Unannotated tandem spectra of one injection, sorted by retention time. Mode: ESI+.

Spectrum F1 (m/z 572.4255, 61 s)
[89.061;41,145.125;28,177.114;30,230.247;41,415.254;85,519.391;32,537.415;42,555.411;104,563.908;122,572.431;1000]

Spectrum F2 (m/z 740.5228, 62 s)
[133.086;20,147.100;12,159.138;16,177.104;27,191.120;12,191.129;14,230.242;18,252.177;14,732.000;56,740.531;1000]

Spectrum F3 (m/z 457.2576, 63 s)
[59.063;239,133.100;42,161.131;177,252.198;57,337.205;205,355.215;73,376.335;40,404.317;93,423.244;48,457.257;1000]

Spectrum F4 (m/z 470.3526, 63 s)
[159.142;116,186.074;83,217.186;100,389.335;134,417.331;121,435.334;85,435.351;113,453.346;315,461.840;506,470.357;1000]

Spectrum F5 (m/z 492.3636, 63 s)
[184.074;536,307.112;388,363.173;836,419.237;403,475.231;268,475.249;241,475.276;241,475.321;402,483.857;1000,492.362;989]

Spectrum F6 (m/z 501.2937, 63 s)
[59.062;124,119.085;71,133.065;6,360.259;80,419.176;46,456.298;12,465.391;85,501.295;1000]

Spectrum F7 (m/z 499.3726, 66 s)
[59.052;52,89.057;51,101.112;37,115.110;39,147.101;55,159.137;46,173.149;36,217.184;40,490.862;336,499.372;1000]

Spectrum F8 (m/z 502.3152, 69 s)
[119.085;295,261.112;134,263.127;137,299.254;125,397.204;108,405.373;170,449.373;102,457.283;103,485.364;387,502.320;1000]

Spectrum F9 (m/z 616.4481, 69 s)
[89.059;27,115.112;27,133.087;24,191.125;41,292.730;21,556.260;19,557.160;51,599.431;112,607.931;52,616.450;1000]

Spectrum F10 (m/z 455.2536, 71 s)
[59.062;1000,352.959;38,374.988;29,401.992;30,446.839;32,455.253;784]

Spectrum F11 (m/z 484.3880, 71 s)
[177.110;73,285.221;70,327.202;186,403.357;241,413.337;148,421.371;155,431.359;313,449.365;370,467.368;989,484.384;1000]

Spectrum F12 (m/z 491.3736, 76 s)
[116.967;73,184.069;229,195.037;358,205.144;32,473.358;245,491.369;1000]

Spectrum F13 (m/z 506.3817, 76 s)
[59.052;39,277.201;28,353.153;96,353.185;32,471.339;37,497.855;57,497.876;304,506.381;1000]

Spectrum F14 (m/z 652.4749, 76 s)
[59.049;19,103.077;19,163.080;24,184.075;54,239.132;71,274.268;41,397.182;24,592.299;301,643.957;47,652.474;1000]

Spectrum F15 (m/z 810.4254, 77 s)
[207.104;26,263.130;72,291.229;20,397.201;1000,414.225;47,616.176;363,793.537;91,810.416;62]

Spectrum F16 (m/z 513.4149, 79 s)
[59.063;515,281.245;487,299.254;409,317.273;556,319.162;394,442.368;339,454.224;344,478.390;800,496.418;336,513.413;1000]

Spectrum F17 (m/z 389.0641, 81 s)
[116.968;267,134.980;42,152.990;28,195.036;1000,329.011;31,371.054;212,389.065;63]

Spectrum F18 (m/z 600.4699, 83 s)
[479.172;62,479.194;229,483.245;63,497.194;64,540.241;200,542.326;100,583.394;79,583.443;223,598.547;80,600.470;1000]

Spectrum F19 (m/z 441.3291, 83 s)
[59.063;437,89.061;175,133.087;392,149.022;113,177.117;246,181.158;125,340.209;1000,348.724;317,364.203;59,424.238;381]

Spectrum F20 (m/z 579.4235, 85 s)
[104.111;25,184.074;97,185.076;38,452.173;28,465.185;34,503.330;54,520.342;151,521.344;1000,562.270;44,579.423;441]

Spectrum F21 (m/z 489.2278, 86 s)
[59.063;381,105.069;37,133.063;52,133.070;38,134.071;44,135.081;33,249.113;88,250.115;59,472.273;117,489.226;1000]

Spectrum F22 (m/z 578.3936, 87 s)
[104.108;21,184.073;102,451.164;47,502.332;60,520.340;1000,561.277;35,578.393;135]

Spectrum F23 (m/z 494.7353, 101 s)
[86.097;155,184.072;734,184.095;169,229.000;189,300.285;865,365.173;239,435.177;478,476.374;272,477.218;1000]

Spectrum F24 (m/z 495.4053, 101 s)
[184.074;545,229.000;439,375.186;719,393.183;460,435.184;515,435.210;303,436.171;1000,477.316;254,478.237;571,478.331;254]

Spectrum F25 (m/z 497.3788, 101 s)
[86.098;46,104.108;249,105.111;71,125.000;63,184.074;1000,185.077;330,314.278;68,420.260;25,479.334;515,495.757;40]

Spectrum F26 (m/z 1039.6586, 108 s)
[104.107;6,459.247;14,485.263;15,510.341;6,518.319;113,519.324;20,544.338;101,545.341;12,625.459;5,1039.668;1000]

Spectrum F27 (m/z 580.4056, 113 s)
[104.108;20,184.074;106,504.346;49,522.357;1000,580.407;159]

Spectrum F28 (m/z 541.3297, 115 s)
[104.110;99,219.174;101,496.338;61,504.343;65,505.420;89,506.430;89,511.794;52,523.434;76,523.453;97,541.331;1000]

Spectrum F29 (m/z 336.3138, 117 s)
[89.061;242,133.086;84,151.096;1000,169.158;23,301.287;23,319.284;404,336.315;289]

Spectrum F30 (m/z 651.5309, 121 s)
[59.063;127,184.074;49,195.034;50,370.218;38,468.174;37,511.372;33,595.240;36,595.262;69,634.345;31,651.531;1000]

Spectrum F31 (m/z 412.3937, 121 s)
[59.063;1000,100.109;135,149.027;166,175.131;113,217.019;156,218.022;191,232.977;122,352.034;109,395.271;386,412.389;934]

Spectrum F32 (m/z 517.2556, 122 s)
[104.110;111,105.073;112,105.111;75,119.084;464,328.288;264,457.291;273,458.295;1000,482.372;120,517.261;511]

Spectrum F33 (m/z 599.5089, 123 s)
[59.064;57,184.071;48,219.174;163,319.194;1000,337.203;268,371.226;58,492.347;67,510.355;79,512.364;81,526.291;138]

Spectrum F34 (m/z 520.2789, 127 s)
[171.116;50,184.072;62,257.057;39,283.110;45,313.122;219,369.182;43,447.193;443,461.254;43,503.256;1000,520.274;81]

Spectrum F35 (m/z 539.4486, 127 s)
[435.158;276,466.182;329,481.347;201,486.400;236,503.423;137,504.407;286,504.421;366,504.443;194,521.412;302,522.421;1000]

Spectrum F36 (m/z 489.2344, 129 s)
[147.021;130,175.014;28,241.062;30,321.029;398,377.092;1000,433.154;593]

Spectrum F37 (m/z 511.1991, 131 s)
[104.108;220,105.111;52,125.000;51,184.073;977,185.077;220,328.292;53,455.136;345,492.345;57,493.349;376,511.197;1000]

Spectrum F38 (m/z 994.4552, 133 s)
[321.032;22,377.090;227,433.153;336,489.216;1000,506.242;340,865.299;97,921.365;48,977.402;37,977.435;57,994.453;420]

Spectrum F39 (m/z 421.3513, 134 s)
[89.058;255,133.082;486,185.082;307,239.152;1000,279.219;452,297.997;233,314.004;239,326.042;941,361.216;557,403.321;452]

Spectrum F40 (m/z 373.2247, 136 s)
[109.064;25,125.102;40,262.261;78,284.265;366,284.274;92,295.195;1000,313.206;409,315.164;86,355.227;273,356.319;137]

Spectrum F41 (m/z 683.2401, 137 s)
[116.967;106,134.978;27,195.036;609,232.978;38,427.010;193,445.015;46,553.253;29,683.250;1000]

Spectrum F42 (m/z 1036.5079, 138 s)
[119.086;48,307.118;23,397.200;91,411.177;27,489.213;21,506.358;21,531.277;1000,547.272;38,548.300;362,1036.505;344]

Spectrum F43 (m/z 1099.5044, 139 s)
[546.347;20,569.229;1000,727.321;41,783.393;85,783.422;136,783.459;49,783.522;24,1039.648;192,1099.500;357]

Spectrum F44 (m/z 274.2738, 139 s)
[57.079;7,95.084;35,222.787;26,222.892;53,227.171;94,239.165;27,257.244;124,257.255;28,274.278;1000]

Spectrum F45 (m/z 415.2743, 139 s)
[119.087;51,295.195;1000,313.205;324,331.218;33,355.217;295,373.229;59,415.279;300]

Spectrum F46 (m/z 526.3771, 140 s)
[133.086;23,184.072;339,185.077;154,186.079;107,327.201;51,453.128;40,491.412;18,508.365;38,509.182;214,526.375;1000]

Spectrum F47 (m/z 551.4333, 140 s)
[119.086;194,120.089;104,133.067;55,264.131;59,265.138;50,295.195;1000,313.206;365,357.293;55,534.292;778,551.434;767]

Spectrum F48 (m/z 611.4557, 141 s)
[280.235;72,295.195;1000,313.206;345,355.216;111,551.432;1000,558.455;95,569.440;160,576.470;249,594.480;253,611.451;257]

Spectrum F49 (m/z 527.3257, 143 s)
[116.968;118,184.075;139,185.078;107,186.078;99,195.036;1000,454.132;69,474.409;71,510.188;174,510.412;39,527.324;164]

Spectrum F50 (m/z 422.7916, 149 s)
[104.106;136,112.991;150,184.072;335,192.959;145,240.098;266,321.211;1000,323.223;658,339.224;271,341.243;204,422.793;811]

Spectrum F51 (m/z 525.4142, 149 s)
[86.097;44,104.108;249,105.111;59,125.000;58,184.074;1000,185.077;284,258.111;25,342.309;60,507.363;546,523.693;45]

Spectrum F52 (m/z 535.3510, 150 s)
[184.073;62,300.973;46,341.309;61,342.310;49,487.276;44,506.359;149,507.387;45,524.386;144,526.354;76,535.358;1000]

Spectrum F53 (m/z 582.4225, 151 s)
[104.108;27,184.074;124,300.291;62,506.361;67,524.372;1000,582.424;105]

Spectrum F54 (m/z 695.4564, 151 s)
[104.108;54,217.027;44,506.298;53,506.357;37,546.333;69,554.338;848,562.314;56,605.192;41,635.451;135,695.467;1000]

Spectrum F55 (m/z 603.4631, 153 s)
[262.051;29,320.189;21,321.210;1000,339.221;260,487.288;63,603.462;725]

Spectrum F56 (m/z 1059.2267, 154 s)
[104.112;14,524.374;117,525.373;37,546.356;19,797.543;15,1047.717;104,1047.733;26,1047.766;29,1048.742;108,1059.223;1000]

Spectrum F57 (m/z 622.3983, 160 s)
[104.111;16,165.093;10,166.065;11,184.073;268,524.377;26,562.203;14,562.317;29,562.373;12,592.328;13,622.406;1000]

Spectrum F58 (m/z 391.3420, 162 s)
[89.061;192,116.967;57,133.088;168,149.024;356,151.098;98,195.123;1000,197.039;56,251.047;95,279.156;89,391.347;639]

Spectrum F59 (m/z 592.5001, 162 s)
[279.234;73,291.231;54,319.270;63,389.345;89,403.357;188,475.370;57,521.433;62,539.443;137,557.456;1000,575.464;808]

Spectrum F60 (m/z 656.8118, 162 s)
[526.181;47,527.185;99,581.242;67,582.246;93,583.247;381,637.304;228,638.305;26,639.313;1000,654.326;35,656.812;58]

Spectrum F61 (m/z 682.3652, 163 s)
[337.025;6,393.085;6,525.181;21,581.238;110,637.305;205,682.363;1000]

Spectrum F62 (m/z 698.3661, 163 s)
[393.080;57,525.172;44,526.184;90,581.240;102,582.250;356,637.307;178,638.307;1000,639.308;53,659.276;22,698.359;570]

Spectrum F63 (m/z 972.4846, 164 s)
[581.244;139,637.306;1000,654.333;232,972.484;187]

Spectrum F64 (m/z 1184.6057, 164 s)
[119.087;26,397.199;54,411.175;26,531.274;1000,548.300;112,637.306;83,1184.600;435]

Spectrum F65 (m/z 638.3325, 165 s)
[337.024;64,338.026;34,393.087;58,394.091;48,470.119;41,525.179;84,526.183;250,581.242;150,582.246;1000,621.312;49]

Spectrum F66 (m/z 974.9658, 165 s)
[581.243;157,582.249;70,637.301;1000,638.307;208,639.313;205,640.310;81,654.332;193,656.334;51,659.285;625,974.961;799]

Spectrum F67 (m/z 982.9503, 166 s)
[581.241;210,597.449;37,637.309;1000,654.327;78,654.357;82,659.265;26,659.284;78,675.260;825,982.948;575]

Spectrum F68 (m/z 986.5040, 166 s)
[525.174;60,581.247;114,637.304;921,638.304;94,654.324;183,654.353;53,659.289;88,675.242;45,675.284;42,682.360;1000]

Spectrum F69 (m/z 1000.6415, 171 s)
[151.096;279,347.316;521,364.344;1000,525.188;57,581.242;151,637.312;172,654.331;71,675.271;23,940.540;49,1000.645;300]

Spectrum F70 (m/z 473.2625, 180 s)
[59.063;218,116.965;22,195.035;119,279.090;64,279.100;73,292.999;15,390.976;34,473.267;1000]

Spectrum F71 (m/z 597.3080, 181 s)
[59.063;101,195.038;6,317.264;5,455.138;22,537.279;19,561.479;8,562.492;17,597.311;1000]

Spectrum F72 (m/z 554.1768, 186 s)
[207.033;49,223.063;260,266.997;135,281.051;206,297.083;67,355.070;646,371.101;1000,420.182;59,537.144;76,554.172;203]

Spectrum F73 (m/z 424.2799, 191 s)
[149.022;139,237.145;130,239.152;208,266.157;101,323.225;1000,341.235;378,383.248;257,407.332;215,407.350;113,424.280;888]

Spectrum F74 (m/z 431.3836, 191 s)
[116.967;76,134.978;61,163.152;51,165.089;81,195.035;314,228.193;107,237.084;390,244.194;206,312.297;207,431.386;1000]

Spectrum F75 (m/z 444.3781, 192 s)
[59.063;572,310.214;68,323.225;146,324.229;409,341.240;46,342.238;133,384.257;108,402.254;43,403.250;31,444.381;1000]

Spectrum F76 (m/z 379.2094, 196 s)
[113.130;100,149.024;312,215.182;241,251.199;373,308.219;413,326.234;916,326.295;127,338.215;216,344.250;349,362.256;1000]

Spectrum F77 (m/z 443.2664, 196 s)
[309.210;297,323.224;1000,324.232;31,327.220;89,341.235;254,383.245;293,401.255;63,443.268;325]

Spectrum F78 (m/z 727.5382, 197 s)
[309.211;136,323.225;144,327.219;58,341.236;65,367.283;24,383.254;244,443.268;207,607.498;184,667.518;1000,727.537;83]

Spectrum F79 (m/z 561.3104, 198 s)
[217.019;1000,235.025;25,367.276;104,501.285;46,561.305;324]

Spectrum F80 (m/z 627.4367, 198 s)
[59.061;57,59.071;10,195.036;35,219.175;151,454.313;13,592.479;46,627.439;1000]

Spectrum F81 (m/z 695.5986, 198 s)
[184.071;35,217.017;34,350.309;46,351.307;1000,411.044;104,580.520;39,635.435;28,635.476;41,695.601;449]

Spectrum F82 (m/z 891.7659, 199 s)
[323.224;403,341.237;251,547.435;146,607.491;960,607.521;127,625.527;82,735.532;107,795.521;93,831.494;136,891.771;1000]

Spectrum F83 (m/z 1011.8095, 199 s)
[309.210;33,383.245;24,653.505;22,667.517;1000,685.529;31,727.540;132,951.791;115,1011.807;902]

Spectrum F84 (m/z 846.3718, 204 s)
[119.086;33,279.121;42,397.190;29,495.169;24,551.230;130,561.208;27,695.289;31,786.577;25,829.342;1000,846.371;878]

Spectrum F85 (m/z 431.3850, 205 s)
[116.968;50,161.036;54,163.148;59,193.156;40,195.037;335,228.197;133,237.082;404,244.191;106,244.251;62,431.385;1000]

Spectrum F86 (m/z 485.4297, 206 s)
[100.113;604,219.173;308,267.180;77,324.228;480,342.241;125,365.248;143,384.265;238,401.254;131,425.257;116,485.433;1000]

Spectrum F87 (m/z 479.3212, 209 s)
[59.063;130,116.969;102,195.036;459,196.039;189,314.986;77,323.227;70,341.230;54,443.242;61,443.276;92,479.320;1000]

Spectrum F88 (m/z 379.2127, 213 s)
[149.021;489,195.032;171,214.952;749,256.967;212,258.970;142,308.221;180,326.237;892,344.242;136,362.251;1000,379.209;133]

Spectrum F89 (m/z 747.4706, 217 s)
[177.090;134,276.098;132,506.194;417,544.242;95,553.258;83,562.249;397,618.316;1000,674.380;409,730.438;220,747.471;551]

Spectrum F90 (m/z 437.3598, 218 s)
[59.064;299,149.021;156,256.968;857,274.979;147,316.982;221,377.033;137,385.300;111,392.288;224,419.360;333,437.356;1000]

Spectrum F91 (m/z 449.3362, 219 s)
[59.062;755,153.126;160,243.019;113,279.229;90,279.237;60,389.012;81,414.327;105,417.142;84,432.340;193,449.335;1000]

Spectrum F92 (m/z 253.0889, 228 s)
[59.062;493,114.954;44,116.969;653,134.978;45,152.989;40,195.037;1000]

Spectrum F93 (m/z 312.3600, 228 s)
[60.083;19,102.089;22,118.087;230,203.114;24,221.119;25,239.121;34,256.263;452,295.181;62,295.200;76,312.361;1000]

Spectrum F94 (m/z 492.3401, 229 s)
[116.968;60,195.036;592,251.045;98,307.110;175,363.173;539,419.225;82,419.249;168,475.294;636,475.337;42,492.342;1000]

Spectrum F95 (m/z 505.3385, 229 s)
[59.063;235,133.088;13,164.078;34,195.034;64,429.366;14,505.342;1000]

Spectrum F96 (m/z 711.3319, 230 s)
[59.065;57,450.384;57,694.190;47,711.333;1000]

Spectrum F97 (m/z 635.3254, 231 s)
[163.111;32,219.178;47,335.180;20,353.183;19,361.091;19,417.152;23,467.141;106,523.201;142,579.263;199,635.328;1000]

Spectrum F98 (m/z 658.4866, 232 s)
[133.065;27,177.090;197,459.264;79,598.418;62,605.604;15,641.388;25,658.487;1000]

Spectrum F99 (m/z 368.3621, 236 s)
[59.063;868,101.060;286,149.023;191,195.034;101,310.314;221,333.206;238,351.207;118,351.236;466,351.324;90,368.364;1000]

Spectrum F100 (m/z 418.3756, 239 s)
[59.062;500,201.098;151,336.328;98,365.305;76,365.327;127,383.306;78,383.334;279,400.286;107,401.334;231,418.379;1000]

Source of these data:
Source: Homo sapiens
Sample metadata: clinical group: stopped therapy within 6 months due to arthralgia; method: positive mode; time: baseline; material: serum; treatment: before aromatase inhibitor therapy
Title: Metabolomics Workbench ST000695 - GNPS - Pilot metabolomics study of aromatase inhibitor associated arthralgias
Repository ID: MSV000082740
